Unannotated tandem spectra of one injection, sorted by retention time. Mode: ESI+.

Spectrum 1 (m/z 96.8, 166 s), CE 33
54.9,"2"
96.8,"100"

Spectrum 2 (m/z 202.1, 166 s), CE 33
154.1,"5"
155.0,"25"
155.9,"100"
156.9,"3"
184.1,"4"
185.0,"9"

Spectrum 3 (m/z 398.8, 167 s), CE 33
154.1,"16"
200.0,"100"

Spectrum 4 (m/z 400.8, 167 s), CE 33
154.0,"12"
155.0,"6"
156.0,"2"
200.1,"100"
201.0,"69"
201.9,"15"

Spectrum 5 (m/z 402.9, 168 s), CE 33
154.0,"8"
155.0,"6"
156.1,"10"
157.0,"6"
199.9,"76"
201.1,"76"
202.0,"100"
202.9,"69"
204.1,"2"
254.2,"4"
367.3,"19"
368.2,"3"
371.6,"2"
383.3,"4"
384.3,"8"
385.3,"20"
386.2,"3"

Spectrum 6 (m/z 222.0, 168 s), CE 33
84.0,"10"
149.1,"5"
158.8,"14"
161.1,"12"
165.0,"7"
175.2,"16"
176.2,"8"
177.2,"12"
178.2,"12"
188.9,"7"
190.0,"17"
193.0,"10"
194.0,"7"
203.0,"30"
204.1,"100"
205.1,"23"
207.2,"9"
208.1,"6"

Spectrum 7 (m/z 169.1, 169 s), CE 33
141.1,"12"
150.1,"43"
151.0,"100"
152.0,"80"

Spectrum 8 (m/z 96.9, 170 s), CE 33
95.8,"50"
96.9,"100"

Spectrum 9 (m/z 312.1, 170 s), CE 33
163.0,"6"
293.4,"2"
295.0,"100"

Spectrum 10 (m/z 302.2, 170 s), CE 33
163.0,"4"
180.1,"17"
284.9,"100"

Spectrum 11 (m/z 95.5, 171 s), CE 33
94.9,"100"
95.9,"82"

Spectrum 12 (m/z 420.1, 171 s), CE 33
127.0,"4"
133.0,"4"
144.9,"9"
157.0,"4"
163.0,"8"
187.1,"5"
205.1,"10"
217.1,"12"
223.0,"5"
235.1,"5"
240.5,"4"
241.1,"8"
252.9,"15"
258.9,"44"
271.1,"19"
277.1,"14"
288.1,"5"
294.9,"100"

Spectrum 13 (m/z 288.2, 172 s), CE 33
83.9,"3"
160.8,"6"
171.2,"2"
180.2,"6"
217.2,"9"
235.0,"14"
251.9,"4"
252.8,"75"
269.3,"2"
270.8,"100"

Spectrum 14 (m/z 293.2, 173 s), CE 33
121.9,"16"
136.0,"24"
184.1,"36"
185.2,"17"
239.3,"15"
246.1,"23"
247.3,"20"
248.8,"17"
250.5,"23"
254.2,"47"
255.4,"24"
257.3,"26"
260.0,"23"
274.1,"100"
275.0,"85"
276.1,"66"
283.5,"33"
284.4,"23"

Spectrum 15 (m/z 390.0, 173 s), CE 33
197.1,"8"
283.1,"3"
325.1,"3"
327.3,"11"
328.4,"5"
355.2,"33"
371.3,"100"
372.4,"97"
373.2,"46"

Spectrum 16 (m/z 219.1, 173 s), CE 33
202.1,"100"
203.2,"2"

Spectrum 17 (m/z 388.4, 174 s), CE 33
327.4,"2"
371.3,"100"

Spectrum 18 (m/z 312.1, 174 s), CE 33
145.0,"2"
163.0,"9"
294.4,"23"
295.0,"100"

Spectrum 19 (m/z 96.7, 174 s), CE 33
68.9,"1"
97.0,"100"

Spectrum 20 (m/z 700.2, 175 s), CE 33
205.1,"8"
235.1,"100"
263.2,"3"
271.3,"5"
291.2,"6"
323.4,"15"
341.1,"80"
357.8,"2"
358.8,"12"
519.1,"2"
520.4,"14"
667.5,"5"
681.4,"3"
682.4,"3"

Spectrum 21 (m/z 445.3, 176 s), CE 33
253.1,"3"
283.4,"4"
298.1,"2"
301.1,"56"
302.2,"7"
315.4,"32"
316.4,"3"
325.2,"3"
343.2,"79"
344.3,"11"
365.2,"3"
383.3,"100"
384.3,"18"
385.3,"24"
386.4,"4"
427.3,"59"
428.4,"11"
429.2,"3"

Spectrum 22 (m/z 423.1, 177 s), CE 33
293.2,"100"
405.2,"19"

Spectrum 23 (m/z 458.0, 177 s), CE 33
246.3,"12"
325.1,"58"
342.1,"30"
376.3,"24"
384.3,"32"
393.5,"41"
398.5,"12"
411.2,"18"
413.3,"27"
421.1,"16"
426.4,"19"
427.5,"12"
439.6,"57"
440.4,"66"
441.1,"100"
442.4,"17"
448.1,"89"
449.1,"68"

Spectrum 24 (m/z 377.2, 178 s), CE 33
243.0,"100"
244.1,"14"
359.3,"17"
360.3,"4"

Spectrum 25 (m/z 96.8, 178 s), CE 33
68.9,"1"
96.9,"100"

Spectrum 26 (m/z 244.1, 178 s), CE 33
198.0,"100"
199.0,"4"
227.0,"11"

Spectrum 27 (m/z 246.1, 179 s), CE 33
198.1,"2"
199.2,"15"
199.9,"100"
201.0,"6"
228.3,"3"
229.0,"9"

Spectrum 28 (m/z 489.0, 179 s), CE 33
198.0,"21"
199.2,"3"
200.0,"15"
243.9,"100"
245.0,"13"
246.1,"83"

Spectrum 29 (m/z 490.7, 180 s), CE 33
163.1,"5"
198.0,"15"
199.0,"7"
200.1,"19"
201.1,"8"
211.0,"2"
229.0,"2"
244.1,"91"
245.2,"68"
246.0,"100"
247.1,"47"
310.4,"3"
342.1,"3"
472.4,"4"
473.3,"5"

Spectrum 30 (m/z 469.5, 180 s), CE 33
229.1,"4"
317.2,"100"
318.2,"11"
337.1,"11"
437.3,"14"
438.2,"2"

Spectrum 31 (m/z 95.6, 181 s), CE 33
94.9,"100"
95.8,"98"

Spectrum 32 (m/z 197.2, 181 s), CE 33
150.0,"3"
151.1,"6"
164.0,"4"
178.1,"53"
179.0,"100"
180.1,"4"

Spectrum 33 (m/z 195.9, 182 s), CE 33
150.0,"5"
163.9,"5"
177.2,"3"
178.0,"100"

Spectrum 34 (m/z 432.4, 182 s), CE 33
234.2,"6"
252.0,"5"
270.3,"4"
415.4,"100"
416.5,"2"

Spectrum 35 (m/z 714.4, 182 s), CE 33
696.5,"100"

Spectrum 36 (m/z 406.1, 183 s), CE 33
151.2,"4"
167.1,"4"
173.3,"2"
191.1,"3"
209.1,"100"
226.9,"35"
374.2,"5"
389.1,"6"

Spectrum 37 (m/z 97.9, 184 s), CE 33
54.8,"3"
69.0,"3"
97.8,"100"

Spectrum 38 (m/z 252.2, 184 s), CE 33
84.0,"3"
93.9,"2"
96.0,"3"
108.0,"9"
110.0,"100"
111.1,"8"
122.0,"9"
122.9,"46"
124.0,"25"
136.0,"3"
137.0,"3"
176.1,"2"
206.4,"4"
224.2,"22"
225.3,"3"
234.2,"15"
235.1,"4"
252.3,"4"

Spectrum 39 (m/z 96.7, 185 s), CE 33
69.0,"1"
97.1,"100"

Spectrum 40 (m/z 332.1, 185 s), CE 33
152.9,"100"
173.2,"2"
201.0,"8"
314.5,"5"

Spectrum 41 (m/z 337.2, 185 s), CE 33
175.0,"23"
184.9,"100"
186.0,"6"
301.2,"2"
305.1,"15"
306.2,"3"
319.1,"4"
320.2,"2"
327.5,"2"

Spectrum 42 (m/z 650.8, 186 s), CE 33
337.1,"100"
487.2,"2"
631.5,"3"
632.4,"3"
633.5,"3"

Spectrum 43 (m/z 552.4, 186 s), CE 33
508.5,"2"
534.4,"100"
535.5,"4"

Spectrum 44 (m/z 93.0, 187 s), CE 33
60.8,"2"
92.9,"100"

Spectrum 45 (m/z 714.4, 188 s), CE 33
696.6,"100"

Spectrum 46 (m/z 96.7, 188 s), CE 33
69.0,"1"
97.0,"100"

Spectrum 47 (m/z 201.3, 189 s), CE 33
71.9,"2"
184.2,"100"
185.2,"6"

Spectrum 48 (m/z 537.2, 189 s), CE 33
281.0,"6"
282.2,"2"
288.2,"3"
301.2,"3"
304.4,"3"
305.4,"3"
343.1,"37"
357.2,"17"
375.2,"53"
455.4,"8"
456.2,"4"
483.2,"5"
501.4,"3"
503.1,"5"
504.3,"3"
505.4,"6"
518.4,"11"
519.2,"100"

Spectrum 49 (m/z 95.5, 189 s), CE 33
95.0,"100"

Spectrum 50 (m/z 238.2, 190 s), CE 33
95.9,"38"
96.9,"2"
107.9,"5"
109.9,"39"
192.3,"5"
202.1,"6"
203.1,"3"
220.2,"100"
221.2,"17"

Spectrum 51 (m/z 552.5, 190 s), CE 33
534.4,"100"
535.5,"4"

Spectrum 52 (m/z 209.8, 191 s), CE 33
134.1,"17"
135.0,"12"
136.1,"6"
137.1,"3"
149.0,"4"
152.9,"3"
163.0,"8"
164.1,"7"
165.0,"4"
166.1,"3"
175.1,"4"
177.1,"10"
177.9,"9"
181.0,"6"
182.1,"4"
191.1,"33"
192.1,"21"
192.9,"100"

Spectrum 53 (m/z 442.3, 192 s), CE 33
139.0,"4"
145.0,"5"
151.0,"2"
163.0,"10"
197.1,"2"
209.2,"5"
227.1,"8"
245.1,"17"
263.1,"100"
271.0,"3"
288.9,"3"
325.0,"47"
424.2,"5"
425.0,"4"
432.3,"2"

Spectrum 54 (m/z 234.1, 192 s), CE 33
217.0,"100"

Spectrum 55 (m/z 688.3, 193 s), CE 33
494.4,"43"
526.3,"100"
656.3,"8"

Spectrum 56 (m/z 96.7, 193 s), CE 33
95.9,"35"
97.0,"100"

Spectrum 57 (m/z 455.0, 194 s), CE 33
239.1,"100"

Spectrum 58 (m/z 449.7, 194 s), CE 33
341.4,"18"
358.7,"17"
367.5,"77"
368.7,"26"
376.9,"23"
389.6,"18"
403.4,"35"
404.5,"27"
406.6,"26"
416.5,"51"
427.2,"20"
430.2,"32"
431.4,"63"
432.2,"100"
433.3,"29"
439.6,"53"
440.7,"67"
441.7,"19"

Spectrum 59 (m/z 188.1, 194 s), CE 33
170.1,"100"

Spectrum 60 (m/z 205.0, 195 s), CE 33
119.9,"4"
149.1,"4"
159.0,"3"
169.0,"14"
170.0,"23"
172.0,"3"
174.2,"5"
176.1,"3"
177.1,"3"
186.1,"82"
187.1,"100"
188.0,"12"

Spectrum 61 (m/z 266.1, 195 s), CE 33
231.0,"100"

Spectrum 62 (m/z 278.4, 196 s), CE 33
148.9,"33"
190.1,"100"
191.1,"12"
204.4,"10"
205.1,"26"
208.2,"60"
209.2,"8"
223.0,"2"
231.1,"2"

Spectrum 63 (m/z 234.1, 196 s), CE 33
217.1,"100"

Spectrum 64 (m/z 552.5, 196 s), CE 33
534.5,"100"
535.6,"5"

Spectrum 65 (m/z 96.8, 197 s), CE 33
95.9,"57"
96.9,"100"

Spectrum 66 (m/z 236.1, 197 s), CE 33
159.0,"100"
217.9,"2"
218.6,"9"

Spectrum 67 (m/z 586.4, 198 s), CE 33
568.5,"100"
569.5,"3"

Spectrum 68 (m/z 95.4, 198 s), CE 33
94.9,"100"

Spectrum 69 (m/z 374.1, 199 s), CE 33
126.9,"28"
145.0,"3"
156.9,"3"
171.2,"6"
189.0,"4"
195.0,"7"
199.1,"10"
217.2,"16"
230.4,"3"
231.1,"17"
235.0,"11"
242.2,"3"
248.2,"11"
249.1,"13"
266.2,"7"
303.2,"14"
321.0,"51"
339.0,"100"

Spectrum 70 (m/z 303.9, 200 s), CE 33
199.0,"19"
228.2,"8"
257.2,"4"
259.3,"2"
268.4,"3"
269.2,"6"
271.2,"3"
272.2,"5"
274.9,"3"
285.4,"31"
286.2,"49"
286.9,"100"

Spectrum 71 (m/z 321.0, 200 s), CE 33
164.0,"2"
182.1,"100"
301.8,"3"
302.9,"27"

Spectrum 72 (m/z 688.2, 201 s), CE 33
329.3,"2"
494.2,"91"
526.2,"100"
656.3,"28"

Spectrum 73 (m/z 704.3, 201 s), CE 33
492.3,"3"
524.4,"43"
541.5,"2"
542.1,"6"
654.4,"4"
686.2,"100"

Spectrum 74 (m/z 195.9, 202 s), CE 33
163.8,"100"
177.2,"5"
178.0,"6"
179.0,"3"
181.7,"4"

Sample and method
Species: Nicotiana tabacum
This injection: material: leaf; strain: White Burley; method: LC-MS positive ion mode, Thermo LTQ
Study: M-CMV infected Nicotiana tabacum
Repository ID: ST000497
